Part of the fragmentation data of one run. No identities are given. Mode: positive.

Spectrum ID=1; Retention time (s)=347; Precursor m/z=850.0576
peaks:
185.9601=2
194.0055=2
263.0597=3
290.9312=3
299.9240=3
337.9418=4
371.0991=3
407.0378=3
431.9525=3
451.9518=4
472.2138=3
501.0051=3
543.9614=6
563.9659=6
634.9789=3
635.9821=4
675.9818=12
700.0055=3
808.0037=100
809.0036=29
810.0008=4
832.5541=3
END

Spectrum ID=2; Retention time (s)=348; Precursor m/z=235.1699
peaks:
112.0743=6
121.1025=7
122.0449=7
173.1335=5
179.1062=8
188.9220=5
196.8850=4
198.0877=4
211.1275=7
216.0524=6
220.1266=5
221.9756=7
229.9293=6
235.1683=100
END

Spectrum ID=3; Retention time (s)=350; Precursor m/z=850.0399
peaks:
97.0666=3
188.9315=3
228.9117=4
236.9595=5
245.9391=3
248.9216=6
265.0104=4
297.9190=4
298.8322=4
342.9091=4
431.9550=4
563.9801=5
609.5078=5
675.9709=10
677.9866=4
695.9842=6
765.9448=3
807.4340=5
807.8953=6
807.9997=100
809.0004=18
850.0446=36
END

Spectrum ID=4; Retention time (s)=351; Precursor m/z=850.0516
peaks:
175.9914=4
245.9353=7
256.9692=6
266.9247=4
320.9089=6
339.9427=4
429.9640=4
431.9500=5
469.9711=7
516.1129=5
563.9554=7
655.9709=8
656.0137=4
675.9845=26
734.9707=3
745.8220=3
807.9149=6
808.0004=100
808.1879=4
809.0054=25
810.0114=10
850.0439=22
END

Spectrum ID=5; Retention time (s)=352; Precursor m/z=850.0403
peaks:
138.0968=4
177.9851=3
181.0977=3
189.0029=4
245.9359=5
248.9197=3
282.9850=3
309.0139=4
359.9421=2
436.9377=4
451.9674=4
471.9641=4
543.9443=3
573.9979=3
574.5547=3
582.5984=3
583.9818=4
602.8055=3
675.9866=18
807.8770=4
807.9986=100
808.9931=22
END

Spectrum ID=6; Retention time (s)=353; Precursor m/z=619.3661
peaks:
88.0481=7
154.9337=8
163.0751=8
208.9752=6
277.1242=8
288.9258=10
299.2776=6
316.3200=8
337.0983=19
365.1335=10
366.1417=7
393.9703=11
476.9975=8
477.9454=8
532.9330=7
551.1667=8
573.3545=7
579.1681=9
616.4079=8
616.4820=12
617.3566=9
619.3661=100
END

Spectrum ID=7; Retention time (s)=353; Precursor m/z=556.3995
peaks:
85.1030=14
87.0429=11
113.1340=7
163.0226=9
172.9515=8
197.0986=11
203.1261=7
210.8985=7
227.9746=8
242.2841=100
243.2876=21
248.9906=7
256.9688=7
308.9347=7
388.8910=7
429.2971=7
440.0961=7
461.7014=12
469.3215=12
502.8391=7
544.9493=13
554.4935=9
END

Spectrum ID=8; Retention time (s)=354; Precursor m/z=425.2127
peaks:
97.0981=5
119.0844=6
129.1290=7
130.1612=7
135.9878=6
197.1876=8
205.0878=6
210.9884=6
252.8941=9
261.1062=5
265.2548=5
275.0391=6
322.3003=5
324.3353=12
337.1600=6
342.8445=5
356.1722=6
360.9862=6
365.1812=7
389.3146=6
404.0134=10
425.2129=100
END

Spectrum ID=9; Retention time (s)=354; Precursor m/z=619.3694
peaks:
83.0501=13
88.0448=11
122.9907=13
245.9373=20
246.9192=10
274.9278=12
282.0889=11
325.2719=12
373.1536=9
374.0283=13
415.2379=9
437.8041=10
470.3236=9
540.0121=14
547.5312=9
550.2200=9
558.0198=15
573.3660=18
581.0254=11
616.4753=16
616.8540=11
619.3671=100
END

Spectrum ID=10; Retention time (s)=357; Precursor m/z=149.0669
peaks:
95.0495=9
105.0336=100
106.0358=8
107.0798=7
121.0834=8
END

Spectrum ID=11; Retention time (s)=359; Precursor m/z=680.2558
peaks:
143.1560=4
165.1243=5
165.9144=4
175.0536=4
185.0748=5
209.1067=5
277.1395=5
290.8729=4
336.8218=4
337.1050=61
338.1060=21
365.1358=100
366.1409=34
367.1393=8
429.9521=4
489.6966=5
508.5370=6
548.2744=4
569.4139=5
597.9107=4
637.9152=4
639.9582=5
END

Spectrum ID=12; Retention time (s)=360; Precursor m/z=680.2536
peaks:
136.0035=4
142.9507=7
153.9934=5
154.9390=5
223.0665=3
230.9959=3
243.9423=4
317.9388=3
336.3438=4
337.1061=70
338.1024=8
338.8531=4
365.1359=100
366.1434=19
405.9912=3
439.9918=3
445.2352=3
580.1750=3
595.9568=3
597.9367=6
620.4821=3
640.0142=5
END

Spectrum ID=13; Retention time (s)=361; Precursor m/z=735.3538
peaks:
123.1159=5
146.9831=4
221.0573=4
222.0742=7
321.1442=18
322.1505=4
330.8581=5
353.2528=4
376.2507=5
379.0887=6
402.8195=6
421.1546=5
421.2324=100
422.1511=5
422.2333=33
423.2351=9
424.2259=6
425.2159=15
451.0509=7
575.9748=7
695.9862=5
701.3716=5
END

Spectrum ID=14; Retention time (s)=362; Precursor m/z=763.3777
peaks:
81.0705=13
154.9381=8
270.8921=8
313.1543=9
321.1447=27
365.1393=32
398.8400=9
420.8502=11
421.2296=100
422.1739=7
422.2378=28
423.2709=13
425.1993=7
558.8074=9
571.7462=7
584.3421=10
607.6693=9
627.9954=9
650.7821=9
676.5209=10
724.8696=9
758.2441=8
END

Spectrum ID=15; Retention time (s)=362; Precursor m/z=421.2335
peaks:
130.1586=1
146.9814=3
149.0235=1
163.0620=1
180.9577=1
185.0812=1
221.0546=3
221.1375=1
259.1613=1
321.1448=10
322.1457=1
323.1467=1
329.1582=1
340.2313=1
341.2689=2
349.1811=1
361.0437=1
369.1031=1
377.0204=1
389.0471=1
402.8101=1
421.2355=100
END

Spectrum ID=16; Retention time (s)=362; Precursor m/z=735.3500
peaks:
144.1089=7
167.1492=8
172.9545=7
213.0206=7
229.0691=7
301.1053=7
337.1073=17
337.2363=9
338.9408=9
339.2375=7
384.9411=10
421.2338=100
422.2458=30
423.2387=10
425.2068=8
486.9877=7
507.3773=8
524.9697=7
641.7784=7
693.1476=7
732.8934=9
733.5278=15
END

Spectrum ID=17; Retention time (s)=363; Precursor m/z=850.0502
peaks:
133.0836=3
189.9554=3
236.9723=3
238.9444=3
245.9325=4
246.9242=6
369.9827=3
391.9183=3
451.9493=6
523.9635=3
543.9467=4
563.9750=5
635.9702=3
675.9772=9
692.6712=3
693.9937=5
730.1275=3
807.0905=3
808.0017=100
809.0027=22
831.4879=3
850.0453=26
END

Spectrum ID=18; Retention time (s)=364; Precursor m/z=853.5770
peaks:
115.9582=6
182.9730=7
236.9301=5
274.1698=7
319.9394=9
369.0740=6
543.9474=5
553.0899=5
563.9654=15
583.9787=6
655.9751=5
664.5359=5
675.9858=19
676.9806=12
807.9978=100
808.9125=7
808.9965=19
809.9968=8
849.6255=5
850.0435=40
851.0463=12
853.5884=19
END

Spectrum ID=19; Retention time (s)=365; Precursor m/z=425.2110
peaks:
87.0445=4
161.9115=4
174.9900=3
180.9959=4
198.9998=4
200.9167=4
207.0492=4
225.0681=5
278.1082=8
281.1340=5
300.2744=4
325.2056=5
326.2677=6
329.0696=5
362.8786=6
365.1942=11
371.1416=5
382.2481=4
406.2091=4
417.2186=4
421.1635=4
425.2152=100
END

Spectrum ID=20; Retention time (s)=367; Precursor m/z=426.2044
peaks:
119.0925=72
121.0831=43
133.0260=43
176.1342=45
207.0662=33
246.9803=48
255.1235=53
265.1754=59
276.9434=59
281.1471=62
309.1987=48
310.8808=38
311.1308=34
316.8183=36
326.1683=36
335.8418=50
347.1230=52
365.1978=100
369.1516=36
394.2156=36
394.4198=62
401.9006=48
END

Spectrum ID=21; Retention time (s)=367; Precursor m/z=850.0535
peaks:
175.9903=3
248.9170=5
297.9365=4
299.9268=4
312.8588=3
331.1971=3
337.1002=4
391.9384=4
494.8233=3
543.9547=5
665.5964=4
675.9887=8
685.0988=3
693.9714=3
710.8682=4
808.0021=100
808.2192=3
808.8863=5
809.0021=16
810.0085=3
835.4404=3
850.0432=38
END

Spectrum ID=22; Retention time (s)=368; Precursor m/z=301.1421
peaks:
80.9477=5
95.0889=7
107.0662=5
113.0560=5
129.0400=4
142.9401=6
151.1104=5
155.1060=5
163.0722=5
166.0052=5
194.9262=7
195.8861=7
196.0974=5
203.0316=5
240.0177=6
244.1382=9
249.1812=5
272.9612=7
282.2699=8
299.1633=14
299.2208=5
301.1397=100
END

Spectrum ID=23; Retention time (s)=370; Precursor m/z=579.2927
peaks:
250.8970=6
256.9822=7
265.1119=7
274.9473=8
299.1510=10
299.2659=7
301.1390=100
302.1384=20
319.0379=8
319.1568=8
320.1611=8
321.2064=6
321.2355=8
338.0323=8
360.0820=7
365.1429=9
401.0960=8
426.2986=12
449.8887=8
457.0103=9
462.9332=7
518.9487=9
END

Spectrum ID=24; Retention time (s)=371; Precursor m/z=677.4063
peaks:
87.0421=9
88.0465=8
174.9000=6
185.0611=6
235.8862=6
272.8528=6
273.1519=6
288.9385=7
303.1573=6
337.1081=44
338.1146=8
339.1237=13
365.1366=100
366.1406=14
403.0282=6
531.0693=6
593.1232=9
597.9578=10
608.3879=6
631.4017=7
635.9321=6
677.4047=31
END

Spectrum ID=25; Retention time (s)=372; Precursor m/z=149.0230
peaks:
88.9591=7
93.0324=5
105.0316=52
120.9113=5
121.0280=21
132.0453=4
149.0239=100
END

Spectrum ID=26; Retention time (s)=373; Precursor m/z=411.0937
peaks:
99.1117=6
129.8251=6
149.0595=12
150.0683=7
169.0344=5
224.0631=7
227.0388=6
228.0421=5
228.9094=6
232.8914=7
303.0504=6
303.1696=5
315.2828=7
326.8609=5
355.2061=5
363.0950=5
370.4331=7
370.8394=6
372.0894=6
409.2749=8
409.3179=6
411.0964=100
END

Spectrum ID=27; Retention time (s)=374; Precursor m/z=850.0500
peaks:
152.1126=5
235.9532=2
248.9190=3
253.0129=3
299.9271=3
319.9720=2
320.8249=3
336.8376=3
428.2632=3
431.9535=3
476.2390=3
559.8558=3
563.9849=3
583.9783=4
675.9889=6
695.9959=5
765.9449=2
807.8555=3
808.0004=100
808.9319=3
808.9897=8
850.0428=51
END

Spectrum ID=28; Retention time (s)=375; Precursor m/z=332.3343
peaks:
105.0324=3
135.0873=3
149.0596=100
150.0635=12
240.2693=2
310.2261=2
332.3327=11
END

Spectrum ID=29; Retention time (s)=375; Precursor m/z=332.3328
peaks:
85.0981=2
91.0528=5
99.0799=2
149.0597=100
150.0618=8
195.0785=2
200.9925=3
240.2708=5
241.0497=3
247.0437=2
267.2310=2
330.2074=2
332.3320=36
END

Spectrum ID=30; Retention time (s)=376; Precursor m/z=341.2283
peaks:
77.9544=4
105.0312=25
159.0849=8
163.0455=8
163.0751=100
169.0635=5
172.9663=7
197.0818=7
203.1387=5
215.0197=4
223.0278=5
225.0403=4
227.1800=4
240.9923=4
249.1839=6
295.1551=4
301.1508=7
301.1980=7
339.0608=4
339.1045=36
339.1959=11
341.2292=43
END

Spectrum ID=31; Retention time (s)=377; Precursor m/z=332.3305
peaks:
85.1022=4
91.0524=3
95.0454=4
105.0328=3
148.9932=3
149.0206=2
149.0602=100
150.0651=11
151.0675=2
168.9267=2
189.1106=2
231.1230=3
240.2718=13
241.2736=3
268.8969=3
270.9240=3
332.3295=50
END

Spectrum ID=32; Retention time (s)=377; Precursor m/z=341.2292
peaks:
99.0058=6
105.0343=27
113.1152=4
115.1157=8
133.0333=4
163.0365=4
163.0759=100
172.1298=8
173.0996=6
197.0465=9
238.9030=6
259.8634=7
264.0730=5
271.2378=6
307.2573=8
311.1700=6
318.1463=6
338.0969=4
339.1148=10
339.3599=5
339.6814=7
341.2275=42
END

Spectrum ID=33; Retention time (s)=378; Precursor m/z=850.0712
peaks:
137.9907=3
142.9507=3
175.0063=3
187.9439=3
248.9277=3
279.2361=3
319.9469=3
324.9422=3
373.1786=3
392.0139=4
431.9459=7
487.7193=4
543.9609=8
563.9650=8
675.9388=3
675.9803=6
769.5513=3
807.0792=3
807.9066=9
808.0008=100
809.0121=17
810.0201=3
END

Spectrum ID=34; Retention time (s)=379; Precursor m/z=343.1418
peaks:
93.0649=4
105.0334=17
106.0306=4
139.9153=5
163.0748=100
164.0756=13
165.0894=4
172.8948=3
242.9988=4
250.0655=4
262.9533=4
282.2787=5
283.2606=3
287.1318=5
295.1306=4
296.3126=4
301.1342=4
309.9633=3
327.1934=4
336.3950=3
341.1970=7
341.2337=9
END

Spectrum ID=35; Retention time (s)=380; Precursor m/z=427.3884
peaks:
131.0869=5
135.1209=6
136.9305=6
145.0567=8
191.1441=8
192.9369=7
281.1389=12
294.9528=8
307.0779=5
307.1792=8
309.2745=7
310.1255=6
324.3243=47
325.3312=12
363.3251=6
365.1940=16
393.3116=6
403.8822=7
407.0602=6
408.2961=7
425.1041=6
425.2096=100
END

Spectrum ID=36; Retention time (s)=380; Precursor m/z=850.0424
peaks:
227.9261=3
234.9726=4
236.9600=4
299.9344=5
389.0891=3
421.0423=3
428.9471=3
443.8002=3
484.5573=3
523.9501=5
543.9594=5
552.0233=4
563.9611=9
655.9723=4
675.9769=13
676.9717=6
705.9470=4
807.7194=4
807.9990=100
808.9976=12
810.0167=4
850.0512=29
END

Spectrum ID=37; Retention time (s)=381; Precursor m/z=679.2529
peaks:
296.8767=6
328.1940=6
335.0547=8
337.1085=42
338.1026=25
344.6701=8
357.9967=7
365.0734=7
365.1367=100
366.1356=30
379.8246=6
384.8666=6
507.5668=7
537.3378=6
563.0589=6
581.9991=7
597.9362=8
599.0070=8
621.1744=6
638.0698=9
639.9849=9
677.4130=8
END

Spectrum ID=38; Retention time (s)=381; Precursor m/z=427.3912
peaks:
121.0240=9
131.9288=5
136.9327=10
154.9311=8
164.9244=5
223.1071=6
309.2717=7
323.9672=8
324.3227=20
336.8744=6
340.3586=7
357.2274=7
359.8279=7
366.2008=7
369.1551=8
371.0931=6
380.8512=7
403.1068=9
411.2495=6
425.1321=9
425.2110=100
425.3657=8
END

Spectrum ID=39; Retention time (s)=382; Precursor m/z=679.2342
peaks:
155.0097=4
169.1052=5
178.9997=6
199.1076=5
247.8829=5
274.9708=12
297.9305=5
315.9349=5
320.1046=6
337.1049=57
338.1075=13
365.0946=9
365.1380=100
366.1425=30
368.8269=4
370.8027=4
470.9577=6
503.2995=5
530.5917=6
597.9520=4
637.2683=5
677.3928=10
END

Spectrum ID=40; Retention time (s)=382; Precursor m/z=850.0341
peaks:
154.9973=3
245.9383=5
249.8979=3
249.9252=3
257.9709=3
314.2889=3
319.9348=7
339.9370=4
427.0802=4
451.9608=4
521.9186=3
523.0333=3
543.9604=9
563.9723=4
655.9762=10
675.9623=6
807.3515=3
807.7827=4
808.0051=100
809.0095=20
820.5559=3
850.0402=28
END

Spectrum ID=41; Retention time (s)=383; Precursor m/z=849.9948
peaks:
189.9393=3
208.9710=4
237.9451=3
245.9327=7
248.9199=4
293.8657=3
299.9212=4
317.9396=3
319.9303=4
339.2186=3
359.9562=3
365.1439=3
427.1170=3
563.9715=4
627.9774=3
675.9772=13
694.0021=3
765.9549=4
806.3170=3
807.9991=100
808.9990=27
846.6266=3
END

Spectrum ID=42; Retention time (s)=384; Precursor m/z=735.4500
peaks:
120.9089=9
149.0614=11
184.0631=10
192.8922=10
199.0417=8
327.2362=8
336.1215=11
337.1212=20
341.0440=9
425.2149=29
465.2779=10
480.9523=13
490.0323=10
539.1487=8
589.3555=8
631.4008=9
645.1424=8
667.6755=11
689.4376=20
690.4594=21
732.4955=9
735.4515=100
END

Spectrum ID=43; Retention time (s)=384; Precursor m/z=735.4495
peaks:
80.9472=5
87.0450=8
129.0170=4
329.1668=4
337.0984=7
362.9016=5
425.2179=10
447.7016=5
498.3174=4
542.9672=5
582.0767=5
597.8417=5
598.9055=5
627.0461=5
638.6214=6
658.5818=5
689.4420=5
718.3957=5
731.4492=5
732.4770=5
732.5530=7
735.4515=100
END

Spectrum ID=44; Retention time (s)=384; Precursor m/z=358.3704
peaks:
95.0166=4
95.0793=7
105.0324=20
106.0883=4
163.0751=39
179.0873=4
194.9757=4
210.9004=5
221.1157=4
262.9106=3
290.7773=7
295.1443=3
298.1832=4
299.1758=7
314.8761=5
340.2773=4
340.3417=5
340.3676=4
358.3683=100
END

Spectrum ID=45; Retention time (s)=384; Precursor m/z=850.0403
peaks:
163.9482=3
164.9637=3
173.9955=3
213.9215=4
227.0098=3
239.0117=3
246.9264=3
249.9046=3
308.9432=3
319.9341=3
360.9300=3
365.1453=3
451.9473=4
469.0724=3
543.9651=3
675.9767=5
806.3282=3
807.8279=4
808.0022=100
808.7589=3
808.9973=22
850.0501=14
END

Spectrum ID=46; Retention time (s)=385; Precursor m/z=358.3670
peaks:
102.0886=3
105.0357=9
106.0795=3
109.1041=2
128.9865=4
129.0163=2
149.0251=4
153.1532=3
163.0756=39
164.0764=7
207.2131=3
229.0892=3
237.9196=2
249.0003=3
259.0869=2
294.9897=3
298.8737=3
314.1265=3
321.2507=3
337.8875=2
356.3392=4
358.3678=100
END

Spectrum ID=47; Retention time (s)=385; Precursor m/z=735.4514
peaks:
142.9512=6
243.9378=6
337.1011=6
357.9613=6
392.8262=6
421.2346=5
422.9456=5
425.2143=7
428.9782=8
444.0539=6
451.0763=7
466.2873=6
500.9302=5
573.2920=6
582.8539=5
584.4163=6
631.4116=14
688.0292=7
689.4408=39
732.6579=7
733.4775=7
735.4484=100
END

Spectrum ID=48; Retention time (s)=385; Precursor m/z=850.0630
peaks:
149.9462=3
199.1366=4
248.9134=4
299.2628=5
359.9494=3
446.7658=3
451.9554=4
453.1176=3
543.9539=4
563.9703=4
577.0155=4
655.9771=6
675.9797=11
676.9686=5
693.9903=4
694.9991=4
794.4873=3
807.8296=4
807.9964=100
809.0018=10
810.0060=3
850.0527=32
END

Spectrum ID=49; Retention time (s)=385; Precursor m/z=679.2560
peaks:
133.8549=6
137.0641=7
195.0971=6
210.1852=7
224.8409=6
283.0323=6
293.2075=9
309.1978=6
315.2236=7
337.1062=52
338.1101=10
365.1389=100
366.1427=33
367.1461=14
438.1956=6
450.7169=9
511.8474=6
597.9442=15
608.7250=7
638.6194=6
659.1537=9
677.4138=12
END

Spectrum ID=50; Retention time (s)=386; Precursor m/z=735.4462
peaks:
87.0443=6
134.0217=6
171.1157=7
299.9257=6
303.0132=5
337.1075=11
353.8561=6
398.8933=6
425.2149=14
440.3418=7
469.7759=7
521.7709=6
535.3196=9
660.0027=6
689.4503=7
690.4550=7
698.4861=8
701.4742=8
732.4788=6
732.5757=7
733.5755=6
735.4528=100
END

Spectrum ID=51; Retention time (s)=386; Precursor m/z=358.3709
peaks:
105.0318=10
117.9957=3
128.1057=5
137.1350=5
149.0566=4
163.0765=55
164.0840=6
164.9297=4
235.0145=3
262.8821=4
293.1825=4
299.2793=5
310.0999=5
314.8444=3
316.3492=4
340.3572=7
347.0409=4
355.2820=6
358.3666=100
END

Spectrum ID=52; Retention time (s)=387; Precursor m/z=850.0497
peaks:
131.0867=5
177.1167=4
248.9079=5
277.9444=5
299.9287=5
319.9326=6
391.9388=9
425.1974=5
431.9390=9
500.7580=5
504.0209=4
543.9564=9
583.9874=5
655.9763=5
675.9820=8
676.9803=9
693.9869=6
807.8333=5
807.9974=100
808.9990=17
810.0122=9
850.0389=28
END

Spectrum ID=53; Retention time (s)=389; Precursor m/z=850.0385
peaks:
175.9923=10
188.1072=4
226.9963=4
243.9412=4
245.9348=4
299.9289=6
319.9257=4
320.9209=5
347.0291=4
359.9527=4
523.9518=4
559.2996=5
564.9713=4
583.9674=5
589.5621=4
635.9565=4
655.9834=5
675.9714=9
807.9158=9
808.0005=100
809.0081=16
809.9664=4
END

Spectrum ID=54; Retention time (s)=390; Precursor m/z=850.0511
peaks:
109.0983=4
115.0791=4
139.1179=5
173.9917=3
175.9862=3
236.9636=5
242.0383=4
245.9344=3
246.9189=4
248.9161=4
285.0219=3
286.1976=3
319.9340=7
320.9208=3
449.9606=3
476.9138=4
635.9633=3
675.9752=6
807.8926=4
807.9995=100
809.0073=21
850.0540=19
END

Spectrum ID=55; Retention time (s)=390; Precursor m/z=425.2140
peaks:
81.0681=6
133.0825=5
142.9377=5
150.1416=6
158.9911=5
160.9956=5
165.0009=4
180.9903=6
203.1733=4
241.1596=4
249.1094=5
253.0741=4
263.1998=5
289.9183=4
290.8685=5
355.2158=4
365.1839=7
377.2333=5
383.2070=13
406.8599=4
406.9628=4
425.2163=100
END

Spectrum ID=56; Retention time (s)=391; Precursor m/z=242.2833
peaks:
85.1021=2
117.1114=2
118.9219=2
142.9451=2
167.1463=2
181.1232=2
186.0449=4
199.9161=2
205.0405=2
230.9615=2
242.2837=100
END

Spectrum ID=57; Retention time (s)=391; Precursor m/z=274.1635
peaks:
101.9484=4
113.0595=7
118.0674=6
154.9356=7
158.9292=5
160.0915=6
165.0698=5
166.0745=4
170.0970=8
172.9479=8
182.0953=23
208.9731=6
216.1765=5
232.9966=5
242.9886=4
270.9267=6
274.1620=100
END

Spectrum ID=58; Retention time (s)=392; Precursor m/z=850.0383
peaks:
184.0750=3
243.9411=4
245.9354=6
246.9166=3
268.9334=3
431.9331=2
451.9549=8
472.0812=2
543.9566=6
563.9676=4
583.9619=2
588.9774=3
675.9774=9
693.9844=3
694.0139=3
807.9998=100
808.3286=4
808.5543=3
808.9236=4
808.9915=14
811.0079=2
850.0453=23
END

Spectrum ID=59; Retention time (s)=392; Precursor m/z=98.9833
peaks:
87.0050=9
96.5087=6
98.9845=100
END

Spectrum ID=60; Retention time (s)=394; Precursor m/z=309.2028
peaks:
100.1235=7
111.1151=4
125.1330=7
136.9317=5
145.0934=4
172.9386=4
200.9886=4
203.0062=5
211.1284=4
221.1336=5
224.1235=5
245.8864=4
251.2347=4
254.1171=5
261.9618=5
293.1895=3
307.1983=3
307.2257=4
309.2049=100
END

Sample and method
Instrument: maXis
Study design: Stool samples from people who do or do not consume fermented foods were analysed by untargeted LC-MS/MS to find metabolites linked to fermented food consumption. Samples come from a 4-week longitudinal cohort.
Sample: run type: blank
Title: Danone fermentation study
